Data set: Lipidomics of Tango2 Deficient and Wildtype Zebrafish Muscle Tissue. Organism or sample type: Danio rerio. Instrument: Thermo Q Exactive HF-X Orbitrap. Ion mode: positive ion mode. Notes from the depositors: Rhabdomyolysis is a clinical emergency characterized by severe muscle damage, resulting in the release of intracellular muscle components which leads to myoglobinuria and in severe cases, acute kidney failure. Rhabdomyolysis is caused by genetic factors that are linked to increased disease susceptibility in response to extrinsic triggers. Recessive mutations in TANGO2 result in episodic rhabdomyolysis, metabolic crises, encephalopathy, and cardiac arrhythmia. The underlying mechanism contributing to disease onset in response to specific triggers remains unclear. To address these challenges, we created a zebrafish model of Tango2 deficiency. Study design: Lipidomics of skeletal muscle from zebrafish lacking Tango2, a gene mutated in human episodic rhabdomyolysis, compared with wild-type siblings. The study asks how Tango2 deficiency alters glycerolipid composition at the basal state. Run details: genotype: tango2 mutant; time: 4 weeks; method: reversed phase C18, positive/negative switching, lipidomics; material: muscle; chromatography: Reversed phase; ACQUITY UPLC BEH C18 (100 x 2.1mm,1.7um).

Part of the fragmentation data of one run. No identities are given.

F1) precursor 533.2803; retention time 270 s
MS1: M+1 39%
top [60-100%]:
533.281
low [0-5%]:
215.330 215.366 215.638 215.658 433.153

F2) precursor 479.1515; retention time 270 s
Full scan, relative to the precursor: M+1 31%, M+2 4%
top [60-100%]:
97.011
mid [5-25%]:
479.152

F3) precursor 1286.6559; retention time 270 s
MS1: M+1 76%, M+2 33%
top [60-100%]:
104.107 184.074 524.372
mid [5-25%]:
506.361
low [0-5%]:
258.111 707.110

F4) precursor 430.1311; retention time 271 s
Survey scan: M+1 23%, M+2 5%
top [60-100%]:
97.011
mid [5-25%]:
311.295 430.132

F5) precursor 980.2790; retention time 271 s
top [60-100%]:
299.062 359.029
high [25-60%]:
73.048 91.058 167.056 225.043 239.095 355.070
mid [5-25%]:
149.045 221.085 281.053 285.010 341.020 344.977 415.037 418.993 429.089
low [0-5%]:
184.073 227.023 268.977 295.103 324.987 342.996 400.984 503.106 703.693 881.728

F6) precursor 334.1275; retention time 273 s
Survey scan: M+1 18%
top [60-100%]:
294.115 314.121
high [25-60%]:
334.128
low [0-5%]:
215.027 274.109

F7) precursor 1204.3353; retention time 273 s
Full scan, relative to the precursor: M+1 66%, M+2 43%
top [60-100%]:
239.095 299.062 359.029
high [25-60%]:
91.058 149.045 167.056 225.043 285.010 300.063 355.070
mid [5-25%]:
168.057 221.085 222.088 226.044 227.021 227.044 240.095 241.094 281.054 287.008 301.059 341.020 344.977 356.070 357.069 360.029 361.027 415.036 416.037 418.995 420.997 429.094 430.089 431.091 440.410 441.414

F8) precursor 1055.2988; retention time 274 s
top [60-100%]:
239.095 299.062 355.070
high [25-60%]:
73.048 91.058 149.045 167.056 221.085 225.043 285.010 300.063 356.071 359.029
mid [5-25%]:
222.086 226.043 227.021 240.096 281.052 286.010 344.976 345.976 360.028 415.037 416.037 418.994 429.089 708.560
low [0-5%]:
74.047 168.056 282.051 295.105 341.016 342.018 373.082 400.985 430.088

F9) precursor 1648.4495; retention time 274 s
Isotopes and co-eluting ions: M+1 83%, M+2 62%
top [60-100%]:
225.043 239.095 299.062 359.029
high [25-60%]:
149.045 167.056 221.085 355.071
mid [5-25%]:
168.056 226.044 227.022 227.043 240.097 241.092 268.980 281.053 285.010 286.011 295.104 300.065 301.061 344.977 356.072 357.066 360.028 361.026 415.037 418.998 429.089 430.095 702.036
low [0-5%]:
201.604 283.029 287.006 360.449 419.994

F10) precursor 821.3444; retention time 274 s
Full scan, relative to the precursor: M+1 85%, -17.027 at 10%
top [60-100%]:
59.061
high [25-60%]:
184.074
low [0-5%]:
86.097 89.060 185.078

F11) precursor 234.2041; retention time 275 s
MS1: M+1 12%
top [60-100%]:
234.204
low [0-5%]:
73.029

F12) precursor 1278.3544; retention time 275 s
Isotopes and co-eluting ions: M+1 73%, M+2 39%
top [60-100%]:
225.043 239.095 299.062 355.071 359.029
high [25-60%]:
149.045 167.056 221.085 285.010 360.030
mid [5-25%]:
91.058 168.057 169.053 222.086 226.043 240.097 281.053 286.010 287.008 295.104 300.063 301.061 341.019 344.978 356.072 357.069 361.027 415.039 416.038 418.996 429.091 430.092 645.045 704.882
low [0-5%]:
227.043 373.082

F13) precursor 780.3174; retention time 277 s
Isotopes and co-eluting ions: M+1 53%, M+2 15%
top [60-100%]:
135.081 251.143 255.102 295.133
high [25-60%]:
509.196 549.228
mid [5-25%]:
60.922 161.060 211.112 585.228 625.263 709.111 719.302 763.285
low [0-5%]:
60.925 121.029 128.019 184.073 217.882 278.046 289.171 393.979 461.245 505.237 629.213 720.433

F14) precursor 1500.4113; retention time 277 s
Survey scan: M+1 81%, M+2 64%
top [60-100%]:
225.043 239.095 299.062
high [25-60%]:
149.045 167.056 221.084 285.009 300.062 355.070 359.029
mid [5-25%]:
168.056 219.243 219.265 222.086 226.044 227.022 240.097 281.052 286.011 301.061 341.018 344.978 345.979 356.072 357.070 360.029 361.028 415.038 416.041 418.996 429.090
low [0-5%]:
207.034 241.093 420.992 655.418 1252.305

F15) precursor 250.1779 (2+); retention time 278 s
top [60-100%]:
204.194 250.177
mid [5-25%]:
95.037 96.045 109.065 119.061 155.016 176.163 216.167 232.076 232.189
low [0-5%]:
91.055 139.022 190.178 227.021

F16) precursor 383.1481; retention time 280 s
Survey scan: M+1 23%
top [60-100%]:
383.148
high [25-60%]:
343.136
mid [5-25%]:
363.142
low [0-5%]:
81.070 210.091 218.792 360.029

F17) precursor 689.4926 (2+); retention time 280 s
top [60-100%]:
133.086
high [25-60%]:
177.112
mid [5-25%]:
97.102 102.068 111.117 117.092 124.081 131.071 155.099 184.073 199.126 221.139
low [0-5%]:
100.658 103.291 113.060 134.090 141.759 146.095 161.118 175.097 243.153 265.168 301.635 309.194 418.814 607.035 701.147

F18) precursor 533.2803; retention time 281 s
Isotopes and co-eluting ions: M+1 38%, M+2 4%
top [60-100%]:
533.281
low [0-5%]:
217.970

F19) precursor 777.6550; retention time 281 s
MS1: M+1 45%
top [60-100%]:
234.204
high [25-60%]:
204.194 250.200
mid [5-25%]:
65.046 89.060 176.163 184.074 190.178 205.201 206.209 232.188
low [0-5%]:
60.913 60.916 71.086 78.053 106.084 133.086 134.115 139.901 148.131 162.147 167.103 177.113 190.141 220.951 233.200 243.770 318.332 346.329 591.025 602.432 637.306

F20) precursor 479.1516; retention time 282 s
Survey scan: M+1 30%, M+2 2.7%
top [60-100%]:
97.011
mid [5-25%]:
479.152

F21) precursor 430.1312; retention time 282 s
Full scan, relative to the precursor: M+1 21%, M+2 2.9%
top [60-100%]:
97.011
mid [5-25%]:
430.132

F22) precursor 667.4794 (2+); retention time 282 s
top [60-100%]:
133.086 385.330
high [25-60%]:
177.113 384.327
mid [5-25%]:
97.102 102.068 105.071 117.070 117.092 124.082 131.086 132.089 155.100 199.127 221.139 301.637 356.304 386.336 401.354 402.358 403.360 631.389 701.452
low [0-5%]:
103.164 106.074 111.118 131.071 148.681 648.628 807.809 946.249

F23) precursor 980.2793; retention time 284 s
top [60-100%]:
299.062 359.029
high [25-60%]:
73.047 91.058 149.045 167.056 225.043 239.095 355.071
mid [5-25%]:
221.085 227.021 281.053 285.010 341.018 344.977 415.038 418.996 429.087
low [0-5%]:
184.074 199.056 283.031 295.104 301.680 322.661 324.988 342.998 400.983 475.002 503.109 527.855 548.133 679.171 701.919 908.842 925.434

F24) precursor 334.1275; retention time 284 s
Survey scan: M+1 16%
top [60-100%]:
294.115 314.121
high [25-60%]:
334.128
low [0-5%]:
274.109

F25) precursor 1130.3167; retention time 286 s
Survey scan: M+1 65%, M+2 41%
top [60-100%]:
225.043 239.095 299.062 355.070 359.029
high [25-60%]:
91.058 149.045 167.056 221.085 285.009 300.062 356.070 360.029
mid [5-25%]:
222.086 226.044 227.020 239.121 240.096 241.092 281.052 286.010 287.006 301.059 341.016 344.976 357.068 361.026 368.426 415.037 416.035 417.034 418.992 429.089 430.088 431.088 708.578

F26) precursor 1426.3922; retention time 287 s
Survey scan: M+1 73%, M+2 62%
top [60-100%]:
225.043 239.095 299.062 355.070 359.029
high [25-60%]:
149.045 167.056 221.084 285.009 300.063
mid [5-25%]:
168.057 222.085 226.044 227.021 227.043 240.096 241.094 281.053 286.012 295.103 301.061 301.685 341.019 344.978 345.980 356.071 357.068 360.030 361.028 415.038 416.038 417.038 418.994 429.090 430.090 705.555

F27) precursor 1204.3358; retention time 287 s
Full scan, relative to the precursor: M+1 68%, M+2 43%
top [60-100%]:
239.095 299.062 359.029
high [25-60%]:
91.058 149.045 167.056 221.085 225.043 285.010 300.062 355.070 360.030
mid [5-25%]:
168.056 226.044 227.021 227.043 240.096 241.092 281.051 286.011 295.105 301.059 344.977 356.070 357.067 361.028 415.038 416.036 417.035 418.997 429.093 430.088 431.085
low [0-5%]:
341.018 346.974 1187.337

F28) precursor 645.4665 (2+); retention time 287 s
top [60-100%]:
381.384
high [25-60%]:
89.060 100.113 133.086
mid [5-25%]:
117.139 177.112 364.358
low [0-5%]:
97.101 102.068 117.091 124.080 131.071 155.099 199.125 221.139

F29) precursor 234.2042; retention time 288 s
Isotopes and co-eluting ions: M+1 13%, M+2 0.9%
top [60-100%]:
234.204

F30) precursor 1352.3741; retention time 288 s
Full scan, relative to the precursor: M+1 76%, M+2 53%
top [60-100%]:
167.056 225.043 239.095 299.062 355.070 359.029
high [25-60%]:
149.045 221.085 285.010
mid [5-25%]:
150.047 168.057 216.165 216.193 222.085 226.044 227.043 240.097 241.094 281.053 286.011 295.105 300.063 301.059 341.018 344.976 356.071 357.067 360.029 361.029 373.081 415.037 416.036 417.035 418.996 429.088 430.090

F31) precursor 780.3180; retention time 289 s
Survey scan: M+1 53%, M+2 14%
top [60-100%]:
135.081 255.102 295.133
high [25-60%]:
251.144 509.196
mid [5-25%]:
184.074 211.112 218.269 549.227 585.227 625.258 719.298 763.290
low [0-5%]:
107.050 109.062 121.029 146.964 161.061 172.011 235.206 344.979 465.208

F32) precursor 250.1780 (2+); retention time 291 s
top [60-100%]:
204.194 250.177
mid [5-25%]:
95.037 155.016 176.162 232.189
low [0-5%]:
91.055 96.045 109.065 119.061 190.178 216.151 216.178 232.076

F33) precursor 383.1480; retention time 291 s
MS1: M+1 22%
top [60-100%]:
383.148
high [25-60%]:
343.136
mid [5-25%]:
363.142
low [0-5%]:
81.070 210.092 360.030

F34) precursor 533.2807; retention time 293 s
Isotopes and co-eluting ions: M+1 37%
top [60-100%]:
533.281

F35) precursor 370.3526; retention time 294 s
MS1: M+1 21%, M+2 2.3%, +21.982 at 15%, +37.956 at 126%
top [60-100%]:
370.353
low [0-5%]:
63.042 81.053 91.058 99.063 215.112 215.139 268.265 285.011 296.315 325.331 346.975 352.343

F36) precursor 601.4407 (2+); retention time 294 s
top [60-100%]:
89.060 133.086
high [25-60%]:
177.112
mid [5-25%]:
85.102 87.045 102.068 117.091 155.099 199.126 221.138 301.631 545.279 709.526
low [0-5%]:
83.086 97.102 99.118 111.117 117.156 124.081 129.147 131.071 250.990 265.167 369.301 709.397 755.307

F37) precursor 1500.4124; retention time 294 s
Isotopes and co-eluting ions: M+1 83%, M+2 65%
top [60-100%]:
225.044 239.096 299.062 359.029
high [25-60%]:
149.045 167.056 221.085 285.010 355.071
mid [5-25%]:
222.088 226.045 227.021 240.096 241.094 268.978 281.052 286.009 295.103 300.064 301.061 301.685 344.977 356.071 357.070 360.031 361.026 415.039 418.999 429.089 430.091 709.613
low [0-5%]:
168.056 225.068 227.043 341.019 400.987

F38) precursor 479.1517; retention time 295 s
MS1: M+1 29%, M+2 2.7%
top [60-100%]:
97.011
mid [5-25%]:
479.152

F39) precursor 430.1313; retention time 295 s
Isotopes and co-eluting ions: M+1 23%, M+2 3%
top [60-100%]:
97.011
mid [5-25%]:
430.131
low [0-5%]:
191.081

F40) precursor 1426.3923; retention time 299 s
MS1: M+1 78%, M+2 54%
top [60-100%]:
225.043 239.095 299.062 359.029
high [25-60%]:
149.045 167.056 221.085 285.009 300.063 355.071
mid [5-25%]:
226.044 227.021 227.043 240.096 241.094 281.052 286.010 301.061 341.020 344.975 356.070 357.070 360.029 361.028 415.039 416.037 418.995 429.090 705.022
low [0-5%]:
168.057 221.107 222.087 301.687 420.992 430.092 431.095
